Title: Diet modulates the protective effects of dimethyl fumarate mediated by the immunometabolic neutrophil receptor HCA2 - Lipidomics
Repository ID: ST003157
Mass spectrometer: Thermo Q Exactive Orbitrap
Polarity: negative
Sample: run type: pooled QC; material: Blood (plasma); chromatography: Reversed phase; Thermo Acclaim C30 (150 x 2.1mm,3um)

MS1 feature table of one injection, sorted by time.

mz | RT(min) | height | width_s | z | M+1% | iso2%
742.579 | 14.44 | 1.7e5 | 15 | - | - | -
602.916 | 14.44 | 1.7e5 | 21 | - | - | -
724.876 | 14.44 | 1.6e5 | 24 | - | - | -
1120.533 | 14.44 | 1.4e5 | 19 | - | - | -
452.924 | 14.44 | 1.4e5 | 24 | - | - | -
534.928 | 14.44 | 1.2e5 | 36 | - | - | -
792.864 | 14.44 | 1.2e5 | 24 | - | - | -
670.904 | 14.44 | 1.1e5 | 36 | - | - | -
1188.519 | 14.44 | 1.1e5 | 11 | - | - | -
738.892 | 14.44 | 9.9e4 | 21 | - | - | -
934.620 | 14.44 | 9.9e4 | 18 | 1 | 55 | -
315.042 | 14.44 | 9.8e4 | 93 | - | - | -
1256.507 | 14.44 | 9.5e4 | 11 | - | - | -
316.948 | 14.44 | 9.2e4 | 24 | - | - | -
378.154 | 14.44 | 8.4e4 | 24 | - | - | -
339.201 | 14.44 | 8.2e4 | 90 | - | - | -
578.871 | 14.44 | 8.0e4 | 32 | - | - | -
646.860 | 14.44 | 7.7e4 | 43 | - | - | -
841.617 | 14.44 | 7.6e4 | 29 | - | - | -
944.679 | 14.44 | 7.5e4 | 19 | - | - | -
828.578 | 14.44 | 7.4e4 | 24 | - | - | -
1324.492 | 14.44 | 6.3e4 | 12 | - | - | -
384.936 | 14.44 | 6.1e4 | 24 | - | - | -
294.180 | 14.44 | 5.6e4 | 21 | - | - | -
806.879 | 14.44 | 5.6e4 | 21 | - | - | -
714.847 | 14.44 | 5.4e4 | 21 | - | - | -
459.329 | 14.44 | 4.8e4 | 76 | - | - | -
928.840 | 14.44 | 4.7e4 | 21 | - | - | -
960.446 | 14.44 | 4.7e4 | 43 | - | - | -
510.883 | 14.44 | 4.5e4 | 46 | - | - | -
466.940 | 14.44 | 4.3e4 | 21 | - | - | -
582.883 | 14.44 | 3.9e4 | 41 | - | - | -
394.892 | 14.44 | 3.8e4 | 36 | - | - | -
497.140 | 14.44 | 3.5e4 | 41 | - | - | -
874.867 | 14.44 | 3.5e4 | 19 | - | - | -
633.116 | 14.44 | 3.3e4 | 26 | - | - | -
792.616 | 14.49 | 5.8e5 | 21 | 1 | 46 | 14
702.547 | 14.49 | 1.9e5 | 15 | 1 | 32 | -
680.622 | 14.49 | 1.6e5 | 12 | 1 | 46 | -
882.630 | 14.49 | 1.5e5 | 16 | - | - | -
325.185 | 14.49 | 1.3e5 | 59 | 1 | 21 | -
726.629 | 14.49 | 1.1e5 | 12 | - | - | -
311.202 | 14.49 | 9.0e4 | 19 | - | - | -
311.170 | 14.49 | 6.9e4 | 83 | - | - | -
1455.551 | 14.49 | 6.0e4 | 18 | - | - | -
860.851 | 14.49 | 5.7e4 | 24 | - | - | -
860.602 | 14.49 | 5.1e4 | 16 | 1 | 65 | -
743.546 | 14.49 | 4.9e4 | 15 | - | - | -
782.836 | 14.49 | 4.6e4 | 19 | - | - | -
1523.540 | 14.49 | 4.1e4 | 13 | - | - | -
928.590 | 14.49 | 3.5e4 | 16 | - | - | -
1513.504 | 14.49 | 3.4e4 | 18 | - | - | -
728.863 | 14.49 | 3.3e4 | 24 | - | - | -
911.653 | 14.54 | 9.5e5 | 18 | 1 | 52 | 16
814.645 | 14.54 | 8.2e5 | 16 | 1 | 48 | -
754.578 | 14.54 | 6.0e5 | 16 | 1 | 50 | -
783.640 | 14.54 | 5.9e5 | 18 | 1 | 49 | 14
768.639 | 14.54 | 5.5e5 | 16 | 1 | 49 | 12
979.639 | 14.54 | 5.2e5 | 16 | 1 | 56 | 15
836.642 | 14.54 | 4.9e5 | 13 | 1 | 48 | 38
914.659 | 14.54 | 3.6e5 | 13 | - | - | -
1047.627 | 14.54 | 3.2e5 | 18 | 1 | 63 | 19
1052.698 | 14.54 | 2.9e5 | 10 | 1 | 67 | -
1115.614 | 14.54 | 2.8e5 | 18 | 1 | 50 | -
1470.908 | 14.54 | 2.0e5 | 16 | 1 | 80 | -
1183.602 | 14.54 | 2.0e5 | 18 | 1 | 65 | -
1251.588 | 14.54 | 1.6e5 | 18 | 1 | 54 | -
1319.575 | 14.54 | 1.2e5 | 18 | 1 | 57 | -
822.567 | 14.54 | 1.2e5 | 16 | 1 | 54 | -
656.514 | 14.54 | 9.5e4 | 13 | - | - | -
1387.562 | 14.54 | 6.8e4 | 18 | 1 | 65 | -
890.555 | 14.54 | 6.7e4 | 13 | - | - | -
668.520 | 14.54 | 5.8e4 | 90 | - | - | -
897.641 | 14.54 | 5.6e4 | 12 | - | - | -
1173.573 | 14.54 | 5.6e4 | 13 | - | - | -
1037.598 | 14.54 | 5.3e4 | 13 | - | - | -
958.545 | 14.54 | 5.2e4 | 19 | - | - | -
758.573 | 14.54 | 4.6e4 | 13 | - | - | -
996.578 | 14.54 | 3.8e4 | 16 | - | - | -
940.630 | 14.54 | 3.6e4 | 18 | - | - | -
1094.524 | 14.54 | 3.6e4 | 21 | - | - | -
796.551 | 14.60 | 3.7e5 | 16 | 1 | 49 | -
864.538 | 14.60 | 1.8e5 | 18 | 1 | 44 | -
862.600 | 14.60 | 1.8e5 | 13 | 1 | 48 | -
932.526 | 14.60 | 1.6e5 | 13 | - | - | -
1508.925 | 14.60 | 1.3e5 | 13 | 1 | 87 | -
962.650 | 14.60 | 1.2e5 | 16 | - | - | -
774.417 | 14.60 | 1.2e5 | 13 | - | - | -
1000.515 | 14.60 | 1.1e5 | 13 | - | - | -
1068.503 | 14.60 | 9.1e4 | 13 | - | - | -
1136.493 | 14.60 | 6.3e4 | 16 | - | - | -
898.655 | 14.60 | 6.1e4 | 13 | - | - | -
735.504 | 14.60 | 5.3e4 | 80 | - | - | -
930.591 | 14.60 | 3.9e4 | 13 | - | - | -
818.630 | 14.66 | 9.2e5 | 25 | 1 | 50 | 15
894.662 | 14.66 | 7.5e5 | 22 | 1 | 54 | 16
814.600 | 14.66 | 6.6e5 | 16 | 1 | 48 | -
940.570 | 14.66 | 5.4e5 | 13 | - | - | -
1008.558 | 14.66 | 4.6e5 | 10 | - | - | -
1076.546 | 14.66 | 2.9e5 | 10 | - | - | -
